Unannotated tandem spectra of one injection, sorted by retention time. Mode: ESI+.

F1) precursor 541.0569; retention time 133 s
s over 50%: 271.0326. m 15 to 50%: 156.0111. w up to 15%: 117.0134 / 157.0145 / 272.0348 / 273.0271 / 320.0936 / 337.1046 / 386.0363 / 390.0347 / 434.9413 / 441.8066 / 482.8565 / 521.2750.

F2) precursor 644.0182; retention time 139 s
s over 50%: 644.0090. w up to 15%: 182.0967 / 186.0779 / 289.0554 / 374.3808 / 417.9668 / 438.9645 / 439.1767 / 451.9594 / 453.0397 / 482.9598 / 485.5062 / 500.1003 / 603.8607.

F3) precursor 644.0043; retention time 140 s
s over 50%: 216.0594 / 262.0567 / 312.0534 / 359.4218 / 379.2715 / 386.2498 / 400.9211 / 421.0328 / 433.4325 / 458.0723 / 487.5555 / 517.9849 / 602.0154 / 641.0027.

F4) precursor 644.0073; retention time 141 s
s over 50%: 644.0108. w up to 15%: 138.0571 / 204.0839 / 216.9850 / 239.9496 / 272.1325 / 328.0265 / 383.4547 / 426.9718 / 504.0388 / 512.1650 / 540.2378 / 547.6910 / 575.9666.

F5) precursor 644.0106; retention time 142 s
s over 50%: 644.0098. w up to 15%: 227.0648 / 231.0373 / 260.0072 / 302.0509 / 317.0004 / 381.2134 / 402.7395 / 460.6638 / 504.9347 / 537.1599 / 592.6042 / 622.0287 / 641.2947.

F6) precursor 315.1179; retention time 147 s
s over 50%: 149.0603. m 15 to 50%: 105.0329 / 150.0649. w up to 15%: 157.1370 / 163.0448 / 168.0386 / 175.0218 / 188.1275 / 193.9914 / 210.9760 / 222.0838 / 251.9911 / 274.1791 / 292.0178.

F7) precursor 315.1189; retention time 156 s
s over 50%: 149.0601. m 15 to 50%: 105.0339. w up to 15%: 84.0808 / 115.0610 / 119.0894 / 150.0597 / 151.0712 / 177.0409 / 185.1281 / 195.0289 / 217.0784 / 248.0452 / 273.1503 / 281.2033.

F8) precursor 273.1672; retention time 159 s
s over 50%: 273.1648. w up to 15%: 84.9581 / 117.0686 / 140.9855 / 148.0795 / 161.1026 / 184.9452 / 190.0993 / 197.0048 / 204.9564 / 215.0993 / 238.0044 / 251.0105 / 263.2043.

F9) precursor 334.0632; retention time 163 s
s over 50%: 149.0596 / 334.0673. m 15 to 50%: 85.0270 / 150.0640 / 303.0500. w up to 15%: 86.0962 / 96.0410 / 162.0486 / 193.0682 / 203.0570 / 219.0115 / 227.1028 / 231.0111 / 261.0339.

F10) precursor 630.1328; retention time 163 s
s over 50%: 303.0486. m 15 to 50%: 85.0253 / 325.0293 / 331.1035 / 377.0145 / 395.0284 / 476.0823 / 630.1406. w up to 15%: 129.0510 / 201.0102 / 237.0256 / 304.0500 / 359.0040 / 420.0336.

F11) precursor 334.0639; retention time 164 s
s over 50%: 149.0593 / 334.0610. m 15 to 50%: 303.0496. w up to 15%: 83.0476 / 85.0263 / 129.0533 / 133.0855 / 148.0693 / 195.9513 / 271.1012 / 277.1537 / 307.0637 / 315.1165 / 325.0660.

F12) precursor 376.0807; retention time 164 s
s over 50%: 334.0634. m 15 to 50%: 303.0510. w up to 15%: 99.1198 / 115.9580 / 129.0506 / 236.9462 / 239.0990 / 240.0371 / 256.1362 / 270.0966 / 303.0159 / 304.0553 / 333.9621 / 363.0547.

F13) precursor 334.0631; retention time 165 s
s over 50%: 149.0590 / 334.0612. w up to 15%: 109.1012 / 156.0706 / 197.0666 / 205.0121 / 211.0830 / 224.9571 / 257.0482 / 261.0407 / 261.2000 / 270.0386 / 326.7644 / 327.1282.

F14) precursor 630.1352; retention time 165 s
s over 50%: 129.0512 / 243.1354 / 269.0569 / 324.2301 / 331.0907 / 395.0202 / 407.0867 / 418.3054 / 441.0335 / 447.9986 / 476.0732 / 495.1774 / 535.3546 / 622.0087.

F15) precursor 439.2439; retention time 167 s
s over 50%: 147.0438 / 204.1015. m 15 to 50%: 119.0505 / 292.2019 / 439.2422. w up to 15%: 148.0441 / 203.1212 / 215.1409 / 221.1344 / 274.1897 / 275.1746 / 292.9638 / 293.1989 / 437.1407.

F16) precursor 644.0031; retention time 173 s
s over 50%: 209.0923 / 287.9562 / 313.0627 / 324.0968 / 325.0175 / 362.0745 / 390.9254 / 396.0251 / 447.0391 / 562.0230 / 579.1458 / 598.4942 / 602.0316 / 640.9958.

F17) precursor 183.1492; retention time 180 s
s over 50%: 156.1382 / 183.1518. m 15 to 50%: 159.9697. w up to 15%: 75.0229 / 99.0219 / 113.9641 / 141.9567 / 143.0627 / 148.0532 / 157.1402 / 161.1007 / 178.9848 / 179.1047 / 180.0889.

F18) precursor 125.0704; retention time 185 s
s over 50%: 84.9610. m 15 to 50%: 84.0399 / 84.9432 / 102.9711 / 112.0365 / 125.0725.

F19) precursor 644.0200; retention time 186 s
s over 50%: 136.0725 / 147.0736 / 226.9158 / 229.1573 / 259.0741 / 264.9966 / 332.1599 / 342.9750 / 417.0810 / 467.1686 / 482.9833 / 530.9788 / 613.0204 / 641.3392.

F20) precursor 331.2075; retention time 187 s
s over 50%: 331.2108. m 15 to 50%: 149.0573. w up to 15%: 150.0651 / 190.0914 / 196.0587 / 212.1016 / 226.1249 / 269.0715 / 278.0106 / 298.0154 / 301.1230 / 315.1188 / 326.9363 / 329.1494.

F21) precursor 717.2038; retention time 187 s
s over 50%: 409.0944. m 15 to 50%: 315.0515 / 410.1004 / 571.1450. w up to 15%: 232.0672 / 329.1624 / 334.0922 / 410.4630 / 411.0946 / 414.0734 / 571.0981 / 679.3273 / 699.9637 / 714.8175.

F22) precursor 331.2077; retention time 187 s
s over 50%: 331.2084. m 15 to 50%: 149.0598 / 329.1930. w up to 15%: 105.0172 / 150.0616 / 156.0655 / 160.0711 / 186.1024 / 194.1064 / 227.1199 / 235.9440 / 271.0295 / 308.9035 / 322.0259.

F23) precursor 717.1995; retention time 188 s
s over 50%: 409.0949. m 15 to 50%: 315.0502 / 410.0991. w up to 15%: 129.0575 / 147.0621 / 175.1208 / 301.0315 / 326.9281 / 334.1048 / 409.0523 / 451.0887 / 455.2999 / 538.5615 / 571.1507.

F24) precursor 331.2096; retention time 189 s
s over 50%: 331.2091. m 15 to 50%: 149.0596. w up to 15%: 84.0450 / 150.0607 / 170.0774 / 213.0503 / 213.9816 / 254.9415 / 258.9625 / 263.9333 / 290.0614 / 295.2074 / 327.1131 / 329.1882.

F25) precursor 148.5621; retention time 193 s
s over 50%: 105.0327 / 138.0061. m 15 to 50%: 105.0127 / 115.0010 / 121.1014 / 122.0202 / 130.0111 / 132.0013.

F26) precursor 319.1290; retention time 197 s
s over 50%: 256.0966 / 302.1031 / 319.1252. m 15 to 50%: 184.0607 / 188.0727 / 214.0881 / 215.0924 / 228.1020 / 284.0962 / 303.1073. w up to 15%: 162.0537 / 186.0915 / 257.1000 / 284.2852.

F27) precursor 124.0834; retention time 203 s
s over 50%: 124.0871. w up to 15%: 79.0558 / 99.9513.

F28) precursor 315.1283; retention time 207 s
s over 50%: 149.0604. m 15 to 50%: 105.0340 / 227.1185. w up to 15%: 145.0975 / 150.0604 / 182.1534 / 200.1096 / 253.1352 / 255.1157 / 269.1270 / 287.1397 / 297.1224 / 298.1388 / 303.9225.

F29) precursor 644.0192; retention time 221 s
s over 50%: 644.0165. w up to 15%: 80.9452 / 123.0821 / 157.1132 / 197.1382 / 257.1829 / 287.1337 / 350.9583 / 375.2646 / 434.3424 / 483.2418 / 546.2579 / 550.9910 / 551.6524.

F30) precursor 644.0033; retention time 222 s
s over 50%: 644.0087. w up to 15%: 327.1640 / 327.2244 / 382.6725 / 419.3513 / 467.7431 / 472.0429 / 475.9979 / 488.3080 / 509.2360 / 519.4552 / 528.8542 / 529.0413 / 555.1009.

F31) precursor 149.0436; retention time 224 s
s over 50%: 95.0488 / 105.0300 / 120.9850 / 137.0057 / 141.0471 / 146.0288. m 15 to 50%: 130.0543.

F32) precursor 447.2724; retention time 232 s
s over 50%: 85.1026 / 130.0378 / 190.0312 / 225.1481 / 246.9305 / 306.9312 / 330.8636 / 371.1710 / 398.9706 / 417.9240 / 422.9603 / 423.4751 / 425.0074 / 445.2365.

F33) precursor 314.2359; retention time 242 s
s over 50%: 149.0588. m 15 to 50%: 312.2143. w up to 15%: 85.0266 / 105.0358 / 109.0668 / 145.0018 / 149.0205 / 161.1355 / 173.0985 / 179.0256 / 253.1504 / 255.1544 / 271.1492 / 305.0580.

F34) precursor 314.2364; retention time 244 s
s over 50%: 149.0596. w up to 15%: 85.0267 / 148.0712 / 150.0510 / 176.9367 / 194.9911 / 222.9272 / 229.0305 / 249.1903 / 252.0794 / 257.2438 / 281.6926 / 283.0946 / 312.2226.

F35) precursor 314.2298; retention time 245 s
s over 50%: 149.0603. m 15 to 50%: 312.2126. w up to 15%: 85.0303 / 119.0324 / 134.9838 / 150.0630 / 151.1138 / 212.1974 / 214.9447 / 233.0486 / 266.1326 / 281.2484 / 286.1910 / 296.1553.

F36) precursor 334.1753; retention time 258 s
s over 50%: 149.0592 / 255.1602. m 15 to 50%: 85.0259 / 98.9775 / 150.0645 / 184.1055 / 213.9790 / 237.1517 / 246.1531 / 250.9506 / 283.1402 / 316.2099 / 325.1479 / 332.1690.

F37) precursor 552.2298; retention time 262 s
s over 50%: 529.2208. m 15 to 50%: 431.2493 / 493.1995 / 511.1971 / 512.2127 / 530.2198 / 532.2199. w up to 15%: 251.0996 / 395.2229 / 413.2400 / 449.2557 / 529.1732 / 530.1687 / 531.2180.

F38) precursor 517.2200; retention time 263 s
s over 50%: 142.9385 / 517.2221. w up to 15%: 159.0087 / 167.0713 / 222.9991 / 271.0739 / 415.1864 / 416.9394 / 451.4834 / 456.0049 / 465.5422 / 484.8412 / 487.5463 / 514.9132.

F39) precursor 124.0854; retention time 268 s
s over 50%: 124.0855. w up to 15%: 83.0470.

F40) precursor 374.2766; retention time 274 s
s over 50%: 355.2635. m 15 to 50%: 356.2684. w up to 15%: 119.0856 / 145.1006 / 159.1181 / 185.1300 / 199.1497 / 213.1642 / 239.1799 / 245.1532 / 254.2021 / 273.1868 / 337.2506 / 374.2802.

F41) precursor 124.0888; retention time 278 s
s over 50%: 124.0864. w up to 15%: 79.0540 / 84.9602 / 99.0141.

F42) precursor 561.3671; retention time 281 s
s over 50%: 561.3614. w up to 15%: 105.0686 / 137.0347 / 142.9376 / 144.9565 / 180.9827 / 347.7267 / 367.3470 / 391.2288 / 412.8714 / 414.9521 / 519.4043 / 524.0485 / 559.3454.

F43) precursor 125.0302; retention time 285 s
s over 50%: 84.9569. m 15 to 50%: 83.0608 / 84.0399 / 120.9878.

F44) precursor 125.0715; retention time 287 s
s over 50%: 84.9583 / 125.0724. m 15 to 50%: 85.0384 / 102.9717 / 108.0407.

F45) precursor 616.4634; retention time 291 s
s over 50%: 117.0944 / 243.9408 / 245.9360 / 247.9346 / 383.3292 / 413.9788 / 540.0060 / 558.0311 / 616.4714. m 15 to 50%: 175.1340 / 287.9539 / 365.3215 / 384.3368 / 455.9789.

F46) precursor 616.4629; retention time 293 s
s over 50%: 247.9310 / 287.9472 / 331.9529 / 365.3155 / 393.9680 / 475.9863. m 15 to 50%: 117.0948 / 212.9180 / 269.9369 / 332.9403 / 383.3340 / 413.9812 / 540.0078 / 600.4402.

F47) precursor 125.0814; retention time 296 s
s over 50%: 84.9580 / 125.0821. m 15 to 50%: 84.0424. w up to 15%: 84.0581 / 102.9698.

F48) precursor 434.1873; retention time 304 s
s over 50%: 119.0852 / 135.0804. m 15 to 50%: 415.2131. w up to 15%: 107.0875 / 120.0890 / 129.0544 / 133.0637 / 147.0653 / 281.1398 / 282.1472 / 300.1101 / 367.1459 / 416.2192 / 434.1820.

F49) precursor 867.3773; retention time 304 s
s over 50%: 453.1711. m 15 to 50%: 454.1774 / 455.1677. w up to 15%: 366.8730 / 398.9265 / 408.7397 / 419.1012 / 437.1908 / 453.0703 / 489.0038 / 530.0607 / 541.6364 / 614.5700 / 798.9138.

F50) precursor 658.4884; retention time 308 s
s over 50%: 117.0905. m 15 to 50%: 175.1337 / 233.1737 / 658.4951. w up to 15%: 101.0975 / 115.0773 / 234.1965 / 274.1091 / 291.2135 / 367.2755 / 449.2046 / 523.1681 / 535.7850 / 577.3245.

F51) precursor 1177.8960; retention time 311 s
s over 50%: 357.2828. m 15 to 50%: 358.2859 / 785.5985. w up to 15%: 175.1500 / 215.1820 / 339.2720 / 359.2888 / 375.2935 / 376.2980 / 786.6050 / 787.6102.

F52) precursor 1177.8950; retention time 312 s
s over 50%: 357.2815. m 15 to 50%: 358.2865 / 785.6036 / 786.6013. w up to 15%: 169.1259 / 175.1481 / 215.1805 / 216.1888 / 257.2297 / 321.2712 / 359.2885 / 375.2937 / 449.2747 / 787.6013.

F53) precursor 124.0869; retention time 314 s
s over 50%: 124.0876. w up to 15%: 113.9681.

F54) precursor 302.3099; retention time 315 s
s over 50%: 302.3085. w up to 15%: 84.0875 / 99.9912 / 109.9927 / 137.0997 / 175.0295 / 234.0052 / 236.1718 / 251.1618 / 254.9305 / 256.0471 / 284.2991 / 288.8089 / 300.2089.

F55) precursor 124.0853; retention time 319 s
s over 50%: 124.0873. w up to 15%: 83.0581 / 101.0090.

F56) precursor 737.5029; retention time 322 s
s over 50%: 118.9914 / 135.0027 / 175.0764 / 214.0364 / 257.9392 / 318.0428 / 321.2183 / 327.0402 / 437.1911 / 594.2386 / 613.3915 / 621.3268 / 651.7323 / 655.8737.

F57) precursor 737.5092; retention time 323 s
s over 50%: 737.5095. w up to 15%: 133.9806 / 235.1792 / 270.9785 / 567.3192 / 578.6152 / 605.4089 / 672.5571 / 673.4578 / 680.9992 / 693.0485 / 703.1628 / 734.3005 / 735.0809.

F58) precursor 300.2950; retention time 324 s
s over 50%: 282.2806. m 15 to 50%: 283.2860 / 300.2933. w up to 15%: 96.0833 / 101.0624 / 138.0260 / 145.1014 / 147.1766 / 154.9446 / 155.9408 / 226.0932 / 253.2764 / 264.2680 / 269.1123.

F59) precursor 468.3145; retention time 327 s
s over 50%: 468.3096. m 15 to 50%: 104.1051 / 184.0723. w up to 15%: 136.9255 / 171.1205 / 177.0907 / 229.0119 / 262.9248 / 277.9379 / 287.0926 / 310.8214 / 321.9280 / 367.8794 / 425.7628.

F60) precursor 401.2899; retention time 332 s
s over 50%: 401.2908. w up to 15%: 109.0687 / 121.1054 / 133.0645 / 151.0969 / 204.1850 / 207.1804 / 234.0371 / 242.8995 / 339.0760 / 341.0032 / 364.0318 / 399.0827 / 399.3126.

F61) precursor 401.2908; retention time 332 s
s over 50%: 401.2902. m 15 to 50%: 133.0592. w up to 15%: 113.0581 / 212.0989 / 234.9173 / 242.0457 / 275.1450 / 284.9504 / 335.0126 / 373.0176 / 374.0977 / 376.9597 / 399.2560 / 399.3087.

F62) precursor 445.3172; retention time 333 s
s over 50%: 445.3141. w up to 15%: 108.9989 / 177.1243 / 215.0892 / 219.0307 / 264.8901 / 277.1450 / 286.1787 / 359.0303 / 383.1917 / 383.2246 / 402.4048 / 407.6620 / 440.1622.

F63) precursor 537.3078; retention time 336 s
s over 50%: 537.3076. w up to 15%: 80.0544 / 149.0180 / 159.1184 / 228.9366 / 242.9647 / 305.1295 / 338.1071 / 353.2793 / 407.0544 / 427.2752 / 515.0535 / 516.9280 / 534.3092.

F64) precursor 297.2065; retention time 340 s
s over 50%: 297.2065. m 15 to 50%: 282.2805. w up to 15%: 83.0437 / 123.0820 / 157.1218 / 172.0774 / 189.1167 / 252.1108 / 252.9279 / 276.1328 / 279.2402 / 295.1385 / 295.2214 / 295.6854.

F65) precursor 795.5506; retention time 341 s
s over 50%: 795.5520. w up to 15%: 171.0679 / 246.1517 / 347.2010 / 389.2441 / 436.7105 / 441.4248 / 521.0029 / 650.0319 / 746.4401 / 751.0753 / 791.5810 / 792.5942 / 793.6635.

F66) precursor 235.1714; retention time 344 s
s over 50%: 235.1721. w up to 15%: 84.9596 / 123.0454 / 164.9861 / 169.9827 / 173.9940 / 179.1101 / 195.0402 / 205.0151 / 206.1668 / 211.9866 / 217.1189 / 224.0661 / 229.0528.

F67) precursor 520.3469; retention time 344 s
s over 50%: 184.0745. m 15 to 50%: 520.3445. w up to 15%: 104.1103 / 124.9994 / 174.0880 / 255.0510 / 260.0476 / 281.8525 / 301.3369 / 335.0323 / 409.1059 / 478.1110 / 480.2609 / 518.3448.

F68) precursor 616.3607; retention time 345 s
s over 50%: 188.0914 / 245.9387 / 247.9348 / 287.9527 / 290.9331 / 331.9620 / 351.9635 / 393.9759 / 477.9851 / 540.0173. m 15 to 50%: 229.9304 / 267.9425 / 289.9369 / 614.4093.

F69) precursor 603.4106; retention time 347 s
s over 50%: 603.4133. m 15 to 50%: 341.3025. w up to 15%: 140.0684 / 189.0507 / 296.9796 / 307.0868 / 327.6753 / 338.8401 / 485.0836 / 486.3583 / 489.1498 / 561.3595 / 574.0413 / 577.4988.

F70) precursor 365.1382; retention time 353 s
s over 50%: 365.1399. w up to 15%: 88.0727 / 165.1287 / 226.9547 / 227.9426 / 247.0838 / 249.0847 / 258.9899 / 286.9990 / 305.2420 / 309.1372 / 321.2065 / 328.1204 / 363.2594.

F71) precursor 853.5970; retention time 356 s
s over 50%: 853.5898. w up to 15%: 118.0909 / 127.0152 / 187.0252 / 379.0256 / 393.1610 / 404.9686 / 435.9036 / 608.2111 / 656.2936 / 832.9833 / 849.6479 / 850.6245 / 851.4745.

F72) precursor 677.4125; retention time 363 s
s over 50%: 677.4083. m 15 to 50%: 337.1084 / 365.1409 / 631.4000. w up to 15%: 87.0462 / 182.9610 / 196.1081 / 203.0916 / 367.0059 / 380.2040 / 504.1420 / 538.5206 / 673.4625 / 674.4570.

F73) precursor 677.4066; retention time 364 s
s over 50%: 129.0743 / 184.0765 / 272.9684 / 298.6735 / 299.2554 / 414.8641 / 545.1185 / 606.0148 / 608.4121 / 614.2474 / 631.3990 / 634.8730 / 650.0923 / 675.3556.

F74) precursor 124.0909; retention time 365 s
s over 50%: 124.0870. w up to 15%: 83.0602 / 84.9608.

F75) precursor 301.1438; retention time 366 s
s over 50%: 301.1417. w up to 15%: 84.0807 / 99.0809 / 172.0314 / 182.8943 / 185.0989 / 190.9789 / 199.0725 / 210.1007 / 234.0080 / 239.2336 / 241.1828 / 267.0499 / 283.1779.

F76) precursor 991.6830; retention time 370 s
s over 50%: 184.0761 / 496.3430. m 15 to 50%: 104.1084 / 497.3409 / 518.3271 / 991.6805. w up to 15%: 186.0852 / 477.5462 / 495.0019 / 497.0177 / 498.3433 / 519.3318 / 695.7603 / 989.0222.

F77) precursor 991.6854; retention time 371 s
s over 50%: 184.0750 / 496.3416 / 991.6837. m 15 to 50%: 104.1069 / 478.3356 / 497.3522. w up to 15%: 184.0297 / 211.1422 / 313.2781 / 455.0908 / 459.2499 / 479.3344 / 518.3255 / 519.3232.

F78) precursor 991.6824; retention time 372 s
s over 50%: 184.0771 / 496.3441. m 15 to 50%: 104.1085 / 497.3488 / 518.3270 / 991.6828. w up to 15%: 313.2771 / 478.3231 / 491.7528 / 496.2930 / 557.2808 / 612.2884 / 748.1276 / 749.4053.

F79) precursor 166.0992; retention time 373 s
s over 50%: 124.0871 / 166.0993. w up to 15%: 84.0413 / 107.0660 / 151.0082.

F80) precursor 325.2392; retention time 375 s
s over 50%: 325.2389. m 15 to 50%: 264.2715. w up to 15%: 112.0283 / 116.0006 / 127.0764 / 131.0844 / 184.0709 / 192.0941 / 201.1099 / 265.0882 / 265.2736 / 282.2807 / 291.1450 / 304.1914.

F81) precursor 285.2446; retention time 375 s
s over 50%: 285.2431. w up to 15%: 81.0612 / 85.1003 / 95.0876 / 97.0656 / 109.1047 / 113.0956 / 121.1041 / 151.1103 / 198.9720 / 211.2045 / 218.0461 / 243.1548 / 275.1573.

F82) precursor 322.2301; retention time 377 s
s over 50%: 217.1297 / 322.2292. m 15 to 50%: 112.0294 / 149.0118 / 223.0507 / 303.1873. w up to 15%: 121.0337 / 131.0042 / 167.0228 / 181.0141 / 211.2044 / 285.1781 / 285.2420 / 286.2499.

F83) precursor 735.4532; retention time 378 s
s over 50%: 735.4562. m 15 to 50%: 87.0442. w up to 15%: 253.0777 / 305.1054 / 325.1549 / 335.2044 / 337.1184 / 631.3204 / 643.4459 / 655.5176 / 689.4604 / 691.4566 / 731.7211 / 732.5596.

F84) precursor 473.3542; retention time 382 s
s over 50%: 322.2313. m 15 to 50%: 303.1898 / 322.7329 / 473.3524. w up to 15%: 131.0032 / 217.1309 / 223.0512 / 226.1327 / 285.1762 / 321.1997 / 323.2319 / 331.2366 / 342.7467 / 359.2162.

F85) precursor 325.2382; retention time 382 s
s over 50%: 325.2382. w up to 15%: 85.0652 / 95.0856 / 107.0883 / 245.2343 / 263.2386 / 303.1918 / 306.2889 / 307.2645 / 322.2172 / 322.7268 / 323.1376 / 323.2290 / 323.7313.

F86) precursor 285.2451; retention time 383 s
s over 50%: 285.2455. m 15 to 50%: 85.1010. w up to 15%: 81.0701 / 89.0569 / 96.0907 / 121.1011 / 129.0917 / 205.1758 / 205.1989 / 207.2142 / 212.2114 / 265.2375 / 266.2610 / 283.2629.

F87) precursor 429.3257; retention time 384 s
s over 50%: 429.3218. m 15 to 50%: 427.3680. w up to 15%: 85.0300 / 99.0447 / 116.0640 / 173.0578 / 203.1784 / 285.1794 / 303.1845 / 324.3371 / 347.1812 / 354.1671 / 387.2182 / 406.2053.

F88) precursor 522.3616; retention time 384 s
s over 50%: 184.0749 / 522.3604. m 15 to 50%: 104.1072. w up to 15%: 106.0467 / 125.0007 / 185.0822 / 186.0766 / 339.3048 / 504.3560 / 508.3044 / 519.2877 / 519.3268 / 520.2695 / 520.3453.

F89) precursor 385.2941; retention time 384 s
s over 50%: 385.2964. w up to 15%: 80.9467 / 117.0915 / 126.9864 / 166.0869 / 181.0310 / 187.1020 / 267.1241 / 303.1822 / 304.1870 / 321.1977 / 327.3128 / 353.6722 / 383.3044.

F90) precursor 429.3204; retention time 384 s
s over 50%: 429.3200. w up to 15%: 80.9497 / 81.0690 / 85.0269 / 88.0735 / 124.1194 / 188.0194 / 225.0819 / 226.9561 / 303.2007 / 316.9916 / 387.2061 / 415.1840 / 427.3688.

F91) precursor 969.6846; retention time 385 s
s over 50%: 969.6745. m 15 to 50%: 313.2826 / 965.7452. w up to 15%: 128.9502 / 242.1192 / 259.9315 / 325.2402 / 411.1425 / 534.3109 / 583.2609 / 605.0035 / 666.3369 / 694.7363 / 921.0091.

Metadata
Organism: Homo sapiens
Mass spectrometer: impact
Study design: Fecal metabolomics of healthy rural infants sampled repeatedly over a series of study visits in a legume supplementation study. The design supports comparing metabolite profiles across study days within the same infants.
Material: feces
Clinical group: healthy
Time: day 12
Method: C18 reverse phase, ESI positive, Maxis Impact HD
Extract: ethanol-water (9:1)
Study: Malawi Legume Study
